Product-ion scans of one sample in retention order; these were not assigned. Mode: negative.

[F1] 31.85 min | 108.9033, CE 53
51.822(56) | 55.417(54) | 56.051(51) | 68.688(63) | 82.086(61) | 91.993(100)

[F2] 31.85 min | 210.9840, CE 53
66.040(50) | 91.990(100) | 104.108(54) | 145.030(57) | 150.112(64) | 194.165(67) | 200.113(64)

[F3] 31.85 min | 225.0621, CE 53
75.027(87) | 78.708(71) | 79.092(73) | 91.991(91) | 161.709(100)

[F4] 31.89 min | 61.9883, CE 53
61.988(100)

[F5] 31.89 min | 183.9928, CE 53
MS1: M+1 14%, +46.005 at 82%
68.996(100) | 69.999(43) | 72.096(3) | 77.905(3) | 91.993(5) | 95.019(3) | 112.987(11) | 113.990(15) | 137.907(4) | 181.918(3)

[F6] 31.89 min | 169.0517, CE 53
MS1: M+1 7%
67.019(74) | 83.014(66) | 85.030(100) | 154.998(44) | 169.052(74)

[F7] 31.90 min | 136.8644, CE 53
65.999(26) | 79.958(24) | 80.965(24) | 93.036(31) | 113.072(23) | 136.864(100)

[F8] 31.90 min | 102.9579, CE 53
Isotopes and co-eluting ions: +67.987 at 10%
58.609(42) | 59.014(78) | 61.988(100) | 62.612(53) | 70.123(50) | 76.698(55) | 84.765(53) | 100.175(49)

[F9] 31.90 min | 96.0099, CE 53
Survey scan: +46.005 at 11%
50.003(62) | 68.014(100) | 88.996(19) | 96.010(30)

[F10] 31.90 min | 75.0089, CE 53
50.498(25) | 53.560(27) | 57.165(23) | 57.363(22) | 58.590(30) | 75.009(100)

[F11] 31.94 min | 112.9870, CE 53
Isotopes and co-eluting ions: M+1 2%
68.996(100) | 112.987(3)

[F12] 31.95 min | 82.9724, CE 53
53.332(78) | 59.278(100) | 59.914(97) | 61.375(72)

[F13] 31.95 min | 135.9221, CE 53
61.988(100) | 91.990(10) | 129.036(7)

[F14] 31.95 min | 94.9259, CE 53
65.094(39) | 68.086(49) | 91.989(54) | 91.993(59) | 94.926(100)

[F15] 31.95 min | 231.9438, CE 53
61.988(100) | 97.045(8) | 99.927(20) | 184.227(9) | 205.154(8)

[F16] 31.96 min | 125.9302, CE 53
51.868(31) | 61.818(30) | 62.475(26) | 64.381(29) | 88.592(31) | 97.905(30) | 125.930(100)

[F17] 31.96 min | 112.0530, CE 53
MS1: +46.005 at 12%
71.066(70) | 72.966(54) | 91.991(66) | 94.042(73) | 112.053(100)

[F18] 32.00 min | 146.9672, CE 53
61.988(100)

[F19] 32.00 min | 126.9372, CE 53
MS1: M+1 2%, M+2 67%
51.006(7) | 82.947(100) | 107.029(8)

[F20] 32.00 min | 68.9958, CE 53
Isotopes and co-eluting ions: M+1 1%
52.058(98) | 56.620(100) | 65.638(96)

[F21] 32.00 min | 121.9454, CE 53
51.195(4) | 60.293(3) | 61.988(100) | 62.169(3) | 74.165(3) | 91.991(6) | 106.799(4)

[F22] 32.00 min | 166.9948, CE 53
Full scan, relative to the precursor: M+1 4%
53.780(15) | 59.881(17) | 68.996(100) | 91.988(21) | 91.993(35) | 94.733(25) | 101.471(19) | 114.695(23)

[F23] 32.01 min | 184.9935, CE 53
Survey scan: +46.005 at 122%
58.949(17) | 68.996(100) | 91.991(20) | 107.854(18) | 114.992(24) | 172.976(19)

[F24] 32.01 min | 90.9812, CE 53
51.522(69) | 56.358(78) | 59.045(77) | 67.326(84) | 86.709(89) | 88.575(100)

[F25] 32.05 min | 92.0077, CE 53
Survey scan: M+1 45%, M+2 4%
52.900(78) | 54.549(78) | 83.270(100)

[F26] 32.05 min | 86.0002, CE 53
63.472(4) | 63.641(5) | 71.147(5) | 86.000(100)

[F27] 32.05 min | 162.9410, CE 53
50.003(2) | 61.988(100) | 91.992(3) | 93.058(3) | 104.094(3)

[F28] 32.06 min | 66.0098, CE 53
63.339(1) | 66.010(100)

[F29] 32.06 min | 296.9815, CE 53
68.996(100) | 91.990(27) | 119.051(31) | 137.167(21) | 183.014(30) | 243.289(22)

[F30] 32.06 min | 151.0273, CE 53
54.123(63) | 54.785(67) | 75.786(66) | 75.901(75) | 81.464(66) | 83.300(70) | 91.991(100) | 151.028(95)

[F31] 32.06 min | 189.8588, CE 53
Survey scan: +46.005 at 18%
54.943(19) | 61.988(100) | 85.084(20) | 91.990(22) | 100.021(19) | 138.095(20) | 140.961(21) | 143.867(21)

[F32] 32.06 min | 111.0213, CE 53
78.959(70) | 79.958(100) | 91.011(54) | 91.990(67)

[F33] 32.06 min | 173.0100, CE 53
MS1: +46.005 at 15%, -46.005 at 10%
56.829(62) | 59.946(68) | 79.087(75) | 84.348(83) | 91.993(100) | 107.316(83) | 114.502(87) | 119.501(81) | 150.245(77) | 151.385(79)

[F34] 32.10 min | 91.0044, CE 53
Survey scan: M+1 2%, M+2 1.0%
51.872(84) | 62.003(80) | 67.346(93) | 71.646(100)

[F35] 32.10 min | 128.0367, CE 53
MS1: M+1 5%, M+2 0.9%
91.993(13) | 96.560(8) | 128.037(100)

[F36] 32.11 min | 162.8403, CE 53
61.988(100) | 91.991(7) | 125.965(3) | 162.841(15)

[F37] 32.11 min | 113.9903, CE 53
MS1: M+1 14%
50.955(33) | 68.996(81) | 69.999(82) | 76.036(44) | 91.990(100)

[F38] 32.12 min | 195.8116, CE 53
57.085(59) | 64.084(57) | 91.993(81) | 159.975(62) | 160.843(100)

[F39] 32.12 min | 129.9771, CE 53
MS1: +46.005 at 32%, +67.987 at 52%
50.323(13) | 53.849(9) | 61.988(100) | 63.789(9) | 73.348(11) | 76.867(11) | 91.990(16)

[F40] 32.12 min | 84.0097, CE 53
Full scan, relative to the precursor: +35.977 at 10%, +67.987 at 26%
61.417(96) | 70.069(100) | 71.608(82)

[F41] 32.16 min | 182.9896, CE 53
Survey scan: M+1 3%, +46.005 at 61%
68.996(100) | 112.987(26)

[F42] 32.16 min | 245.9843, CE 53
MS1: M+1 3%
50.194(1) | 61.988(100) | 68.996(2) | 121.824(2) | 190.469(2)

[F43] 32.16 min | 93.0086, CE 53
64.007(26) | 65.015(87) | 65.998(41) | 66.010(22) | 93.010(100)

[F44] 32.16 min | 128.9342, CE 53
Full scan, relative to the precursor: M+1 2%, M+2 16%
65.656(14) | 68.438(14) | 77.141(15) | 84.673(13) | 84.944(100) | 91.992(16)

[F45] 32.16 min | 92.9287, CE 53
65.015(100) | 76.042(24) | 92.929(87)

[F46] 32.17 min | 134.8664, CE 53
65.015(25) | 91.990(9) | 92.026(55) | 99.927(18) | 109.109(7) | 134.867(100)

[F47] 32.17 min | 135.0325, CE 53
65.015(40) | 66.010(18) | 91.993(21) | 92.026(100) | 99.927(34) | 110.981(15) | 135.033(82)

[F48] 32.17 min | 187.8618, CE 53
50.072(12) | 61.988(100) | 91.990(19) | 113.095(14) | 141.869(39) | 159.880(28)

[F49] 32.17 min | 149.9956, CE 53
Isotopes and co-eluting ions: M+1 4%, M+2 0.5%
60.032(64) | 64.543(72) | 81.129(79) | 126.988(81) | 144.304(100) | 146.662(98)

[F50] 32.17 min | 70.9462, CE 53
52.926(85) | 53.412(83) | 53.544(76) | 58.015(82) | 64.022(100)

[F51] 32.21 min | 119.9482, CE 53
61.988(100) | 64.726(1) | 119.948(1)

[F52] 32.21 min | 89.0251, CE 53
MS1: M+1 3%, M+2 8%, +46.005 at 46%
50.996(7) | 56.367(7) | 76.994(8) | 84.538(8) | 89.025(100)

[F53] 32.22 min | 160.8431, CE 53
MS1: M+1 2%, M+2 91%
70.005(20) | 102.878(21) | 103.332(21) | 108.188(24) | 110.555(22) | 115.447(21) | 138.623(23) | 160.844(100)

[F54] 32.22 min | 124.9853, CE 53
55.994(3) | 60.051(3) | 61.988(100) | 70.088(3) | 74.013(4) | 96.961(15)

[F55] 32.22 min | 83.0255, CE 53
83.026(100)

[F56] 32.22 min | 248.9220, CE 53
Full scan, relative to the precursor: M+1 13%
90.437(44) | 91.992(45) | 99.189(34) | 99.927(100) | 102.722(34) | 149.628(35) | 172.308(37) | 197.811(40) | 203.386(35) | 244.517(36)

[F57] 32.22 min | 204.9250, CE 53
61.988(100) | 63.084(7) | 112.123(10) | 201.079(9)

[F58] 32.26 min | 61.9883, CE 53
61.988(100)

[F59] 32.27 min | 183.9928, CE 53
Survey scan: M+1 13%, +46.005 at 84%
65.998(3) | 68.996(100) | 69.999(44) | 89.905(3) | 91.991(6) | 112.987(9) | 113.991(21)

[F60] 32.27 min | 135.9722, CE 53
61.988(100) | 68.056(6) | 87.889(6) | 91.991(14) | 102.942(7) | 116.049(8) | 125.082(7) | 135.973(19)

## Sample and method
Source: Mus musculus
MS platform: Thermo Q Exactive Orbitrap
Preparation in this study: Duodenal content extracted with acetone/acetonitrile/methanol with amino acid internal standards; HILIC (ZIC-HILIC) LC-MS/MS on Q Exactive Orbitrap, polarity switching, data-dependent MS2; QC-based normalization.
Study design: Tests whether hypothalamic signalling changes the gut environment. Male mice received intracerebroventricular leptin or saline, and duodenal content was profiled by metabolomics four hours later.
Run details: material: duodenum intestinal content; time: 4 h after injection; treatment: intracerebroventricular leptin; dose: 3 µg per mouse
Title: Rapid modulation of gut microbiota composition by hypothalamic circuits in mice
